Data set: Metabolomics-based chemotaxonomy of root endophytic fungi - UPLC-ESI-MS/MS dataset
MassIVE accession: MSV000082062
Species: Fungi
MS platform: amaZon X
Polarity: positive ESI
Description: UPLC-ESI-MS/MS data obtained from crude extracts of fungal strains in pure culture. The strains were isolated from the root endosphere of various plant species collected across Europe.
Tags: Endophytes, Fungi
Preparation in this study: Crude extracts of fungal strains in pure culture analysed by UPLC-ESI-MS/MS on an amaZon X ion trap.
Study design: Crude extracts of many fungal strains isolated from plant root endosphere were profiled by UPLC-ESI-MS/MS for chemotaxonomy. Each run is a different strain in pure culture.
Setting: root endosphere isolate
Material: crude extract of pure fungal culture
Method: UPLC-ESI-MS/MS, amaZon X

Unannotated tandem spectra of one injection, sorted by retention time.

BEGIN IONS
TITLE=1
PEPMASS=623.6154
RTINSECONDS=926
575.5883 83
564.0231 28
554.1468 59
542.0289 46
540.0837 12
539.2095 29
529.2717 27
454.2406 42
441.1470 65
422.8673 66
418.9599 34
379.1140 15
375.0169 10
372.1155 46
330.9585 12
315.0165 42
297.9907 40
292.9583 17
265.0204 13
233.0374 36
199.0843 100
170.9594 23
END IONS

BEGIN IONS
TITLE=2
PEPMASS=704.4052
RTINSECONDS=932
702.2720 4
648.3666 3
645.3068 4
638.2724 3
590.3656 3
578.2552 35
577.1927 77
549.2406 3
548.1782 5
509.1155 4
478.1291 6
477.0307 22
449.1469 3
368.0708 11
351.9463 3
351.7964 7
351.0342 17
349.9838 100
312.9618 4
249.9994 6
231.9970 14
231.7456 8
END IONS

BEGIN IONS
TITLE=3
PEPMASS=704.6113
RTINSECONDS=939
660.3969 5
636.2092 8
621.3088 12
601.4282 5
593.1163 4
591.2718 6
587.3446 8
579.1442 7
578.2208 44
577.1866 100
569.2886 4
569.0026 6
563.3655 5
519.2093 4
477.0356 9
476.8033 4
418.9784 12
367.8983 8
351.0696 29
349.9935 86
249.9590 5
231.9046 15
END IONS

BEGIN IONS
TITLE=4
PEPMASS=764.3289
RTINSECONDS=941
707.7905 3
683.3037 63
682.3643 100
681.9100 5
681.3779 20
548.2092 4
END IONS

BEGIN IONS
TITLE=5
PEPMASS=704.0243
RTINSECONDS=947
702.0530 5
676.3967 3
578.2266 14
577.2272 100
570.1522 6
569.2863 40
563.4579 4
561.0843 4
544.9307 4
503.0002 4
500.1161 6
495.0849 4
479.1470 4
477.0369 27
419.9724 6
418.9925 33
368.1212 6
351.9608 4
351.0141 15
349.9954 56
265.9594 5
231.9964 16
END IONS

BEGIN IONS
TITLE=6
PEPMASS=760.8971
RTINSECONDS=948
683.3920 8
682.3847 58
681.3518 100
680.9153 15
END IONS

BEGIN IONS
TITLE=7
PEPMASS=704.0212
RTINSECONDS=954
687.4597 7
660.2742 4
657.1160 7
623.3349 8
622.4631 5
621.2358 6
589.2715 4
579.5840 4
578.2485 29
577.2278 81
569.1385 16
495.0746 11
477.9334 10
477.1234 29
452.2717 4
418.9639 5
367.9035 24
351.0663 8
350.0420 100
233.2071 7
231.9689 10
229.0844 7
END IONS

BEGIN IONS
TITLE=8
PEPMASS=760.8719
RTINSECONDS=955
741.6785 5
702.0864 6
683.1223 5
682.3278 90
681.4716 100
680.6835 6
664.4032 7
663.3345 12
661.4911 7
561.1154 9
557.2096 8
545.1783 3
517.1779 5
466.2095 10
250.8967 5
END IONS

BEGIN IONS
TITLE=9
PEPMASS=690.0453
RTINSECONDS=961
671.3928 27
660.5219 39
659.4300 47
609.0535 35
608.2523 45
583.2407 30
577.3735 47
571.2094 48
565.0660 27
563.2325 72
545.3350 23
492.1406 23
476.9565 25
463.0963 69
433.1684 40
405.1781 26
370.1469 30
366.8344 21
349.9375 100
336.9650 38
336.2099 32
231.9193 48
END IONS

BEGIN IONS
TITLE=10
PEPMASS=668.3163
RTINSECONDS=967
588.3650 21
587.3016 100
586.3114 88
END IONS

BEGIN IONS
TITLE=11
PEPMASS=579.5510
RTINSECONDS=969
563.0214 27
547.9883 27
542.2408 57
534.3953 10
519.1166 24
499.0219 100
497.0850 16
488.9898 26
479.8972 23
468.9801 29
444.0220 31
435.0218 46
390.0520 9
376.9857 8
338.4032 42
335.0215 26
327.1382 15
283.1462 43
278.9274 23
238.0227 52
226.8652 31
203.8655 24
END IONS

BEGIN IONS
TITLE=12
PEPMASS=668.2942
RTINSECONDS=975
597.1155 9
589.5532 5
588.3633 34
587.2540 100
586.2874 36
258.9285 4
END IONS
